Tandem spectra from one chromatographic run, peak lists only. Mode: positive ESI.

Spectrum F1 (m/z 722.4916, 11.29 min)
{687.4446, 2}
{686.4404, 30}
{685.4351, 100}
{664.4585, 4}
{663.4496, 7}
{609.3994, 2}
{608.3964, 5}
{607.3907, 14}
{552.3291, 3}
{551.3290, 13}
{496.2710, 4}
{495.2666, 11}
{439.2064, 2}

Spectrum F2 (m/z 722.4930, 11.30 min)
{686.4398, 30}
{685.4370, 100}
{664.4562, 4}
{663.4502, 8}
{608.3959, 4}
{607.3915, 10}
{552.3326, 3}
{551.3299, 11}
{496.2635, 3}
{495.2649, 13}
{439.2026, 3}

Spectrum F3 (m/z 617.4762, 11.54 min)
{615.5750, 8}
{615.3433, 3}
{561.5214, 8}
{560.5203, 38}
{559.5170, 100}
{559.4492, 3}
{559.2537, 2}
{558.0170, 6}
{540.0076, 20}
{477.9893, 11}
{475.9942, 6}
{455.9872, 3}
{415.9717, 2}
{413.9743, 4}
{393.9672, 3}
{331.9613, 3}
{290.9225, 2}
{289.9520, 2}
{225.0447, 2}

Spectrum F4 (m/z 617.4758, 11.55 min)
{615.5805, 17}
{615.4581, 3}
{561.5289, 10}
{560.5188, 35}
{559.5165, 100}
{558.0204, 7}
{540.0049, 21}
{477.9909, 9}
{476.0029, 4}
{455.9936, 3}
{415.9768, 2}
{413.9802, 4}
{393.9756, 5}
{391.9763, 3}
{352.9339, 2}
{331.9615, 4}
{287.9460, 3}
{216.9212, 4}
{90.9762, 2}
{64.9747, 2}

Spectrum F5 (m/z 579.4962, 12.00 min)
{579.4950, 100}
{577.3973, 6}
{576.4161, 5}
{216.9197, 17}
{107.9662, 11}

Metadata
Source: Acinonyx jubatus
Acquired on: maXis
Sample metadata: extract: 50% methanol; treatment: diet transition phase 1; material: feces; method: C18 UHPLC, maXis Q-TOF, positive mode
Dataset: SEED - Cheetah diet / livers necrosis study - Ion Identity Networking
